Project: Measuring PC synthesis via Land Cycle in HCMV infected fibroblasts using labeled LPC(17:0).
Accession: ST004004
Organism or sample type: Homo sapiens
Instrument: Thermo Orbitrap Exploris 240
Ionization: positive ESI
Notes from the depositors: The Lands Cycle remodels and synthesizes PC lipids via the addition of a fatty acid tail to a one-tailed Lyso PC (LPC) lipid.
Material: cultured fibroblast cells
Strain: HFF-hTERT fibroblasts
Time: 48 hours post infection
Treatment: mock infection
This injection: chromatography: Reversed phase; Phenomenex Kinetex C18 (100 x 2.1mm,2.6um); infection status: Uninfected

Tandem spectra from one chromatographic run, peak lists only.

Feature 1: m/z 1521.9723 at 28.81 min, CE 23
# mz;Abundance
214.5389;153
230.4641;163
240.5520;185
257.7002;180
359.7381;196
593.5169;189
1334.5555;180
1521.9579;999

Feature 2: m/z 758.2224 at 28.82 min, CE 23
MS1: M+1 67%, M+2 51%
# mz;Abundance
149.0450;61
167.0556;138
197.8799;40
211.0821;40
219.0299;37
221.0850;160
225.0435;85
239.0946;204
281.0512;311
299.0407;32
299.0617;999
341.0175;65
355.0695;436
359.0291;388
415.0361;442
429.0883;713
480.1581;37
503.1072;635
633.3793;44
758.2236;80

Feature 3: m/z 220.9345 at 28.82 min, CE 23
# mz;Abundance
55.0158;202
90.9765;999
195.8013;185

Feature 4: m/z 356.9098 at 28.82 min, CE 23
# mz;Abundance
73.0467;637
138.9834;625
169.0440;528
181.8499;544
197.1423;530
203.7850;513
273.7985;558
287.0064;999
289.8761;626
345.8405;525

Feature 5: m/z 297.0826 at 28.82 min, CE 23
# mz;Abundance
180.1078;855
186.9831;864
282.9953;999
288.0858;712

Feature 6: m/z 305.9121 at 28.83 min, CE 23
# mz;Abundance
54.0214;432
159.1344;510
180.8204;401
202.0658;999

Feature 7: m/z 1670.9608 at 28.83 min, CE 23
# mz;Abundance
173.0455;826
309.7356;765
499.7390;750
821.1987;732
1160.1602;702
1659.6797;999

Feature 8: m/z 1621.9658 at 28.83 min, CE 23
# mz;Abundance
160.7663;213
162.5563;196
198.1649;190
215.3600;187
286.4780;206
324.9148;244
736.8540;224
779.4885;221
869.4247;218
1508.5219;239
1621.9584;999

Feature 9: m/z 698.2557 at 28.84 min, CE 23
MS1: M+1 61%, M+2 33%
# mz;Abundance
129.8744;288
134.9582;316
221.0846;440
225.0435;321
230.9959;303
237.8335;356
239.0956;554
269.2802;304
295.1029;836
319.1935;298
369.1216;999
399.1271;288
527.4521;351
576.0137;295

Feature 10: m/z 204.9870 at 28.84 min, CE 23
# mz;Abundance
52.0266;87
70.9946;85
88.9780;124
204.9870;999

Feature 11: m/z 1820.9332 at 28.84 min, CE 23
# mz;Abundance
164.4860;996
210.5854;905
271.8932;999
600.3445;973

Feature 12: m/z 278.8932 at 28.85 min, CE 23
# mz;Abundance
65.8883;895
90.9982;999
124.1653;884
173.9969;901

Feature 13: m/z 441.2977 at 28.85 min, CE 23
# mz;Abundance
50.9511;339
63.0728;405
104.9011;361
113.0611;442
124.9258;422
165.8995;351
183.1265;337
211.2531;379
441.2970;999

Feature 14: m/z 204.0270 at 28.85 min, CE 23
# mz;Abundance
81.9101;112
81.9553;98
108.1006;101
204.0270;999

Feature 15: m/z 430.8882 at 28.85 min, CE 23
# mz;Abundance
86.0839;393
102.9413;367
249.0459;328
361.0274;999

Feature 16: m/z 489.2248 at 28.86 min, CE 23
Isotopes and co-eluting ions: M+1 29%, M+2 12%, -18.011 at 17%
# mz;Abundance
69.9083;66
78.0868;62
152.9775;66
195.9728;65
203.1334;62
304.9211;76
418.9962;86
458.0427;81
489.2249;999

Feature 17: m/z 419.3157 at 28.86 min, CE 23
# mz;Abundance
79.9784;841
186.9762;889
250.8891;986
355.6733;999
397.4424;819

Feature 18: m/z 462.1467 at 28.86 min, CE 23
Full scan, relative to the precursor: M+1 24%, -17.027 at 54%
# mz;Abundance
51.7969;844
52.0056;846
67.7531;999
73.4600;802
79.3526;881
98.1629;827
102.6894;784
102.7566;870
157.7376;845
240.3919;747
320.3805;899
357.4369;905

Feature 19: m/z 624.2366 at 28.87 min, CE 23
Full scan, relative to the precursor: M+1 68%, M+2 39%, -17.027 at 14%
# mz;Abundance
104.9312;999
119.8890;971
125.8730;843
191.0598;788
314.2101;992
609.8256;983

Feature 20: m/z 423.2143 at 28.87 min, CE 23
# mz;Abundance
56.5498;109
87.4384;99
129.6328;116
163.7174;107
166.7208;107
224.7587;91
238.6821;119
423.2147;999

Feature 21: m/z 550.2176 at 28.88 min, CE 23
# mz;Abundance
64.0637;568
137.1664;537
202.0656;999
373.4049;658
467.9824;563
493.4519;481

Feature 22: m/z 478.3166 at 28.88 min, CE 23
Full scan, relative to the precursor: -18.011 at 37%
# mz;Abundance
67.9009;885
68.9277;936
70.9035;956
89.9188;977
157.1521;881
187.0957;890
239.2593;997
272.2293;858
313.7802;862
448.0314;999

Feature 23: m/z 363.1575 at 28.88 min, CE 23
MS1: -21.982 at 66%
# mz;Abundance
50.9561;327
89.0761;320
105.9480;316
196.8662;336
233.0553;783
363.1571;999

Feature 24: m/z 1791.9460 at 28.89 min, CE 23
# mz;Abundance
202.0888;999
267.0973;559
411.9261;572
540.0431;531
594.1414;586
739.5675;616
870.4102;553
920.2699;619

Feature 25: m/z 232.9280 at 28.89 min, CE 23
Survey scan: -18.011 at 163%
# mz;Abundance
78.8954;879
168.0739;999
188.8140;832

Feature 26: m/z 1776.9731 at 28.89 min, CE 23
# mz;Abundance
152.4535;676
202.0656;999
264.6396;571
307.4507;670
322.5544;676
334.4154;680
350.3082;643
357.2155;595
476.6162;857
490.9531;671
691.4674;809
1325.2317;840

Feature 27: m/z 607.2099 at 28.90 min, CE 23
# mz;Abundance
75.9248;999
248.1306;979
275.7424;923
338.9684;910
371.4522;991

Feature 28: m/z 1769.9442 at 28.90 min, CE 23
# mz;Abundance
174.4247;881
180.2054;891
191.0816;868
250.3653;694
334.4313;731
377.1636;999
406.7455;854
422.4634;721
470.5634;685
787.1978;708
865.7375;806
886.5751;838

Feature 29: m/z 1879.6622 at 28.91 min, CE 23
# mz;Abundance
159.8488;738
170.5842;749
189.8872;629
202.9763;663
203.7078;698
211.4612;690
373.3078;636
380.0495;680
446.8881;864
1199.1173;999
1443.8661;859
1686.5348;914
1711.1660;727

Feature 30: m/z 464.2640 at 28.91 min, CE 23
# mz;Abundance
85.1712;879
125.0703;999
176.8721;867
193.7495;912
201.3205;970
287.6684;956
323.6450;824
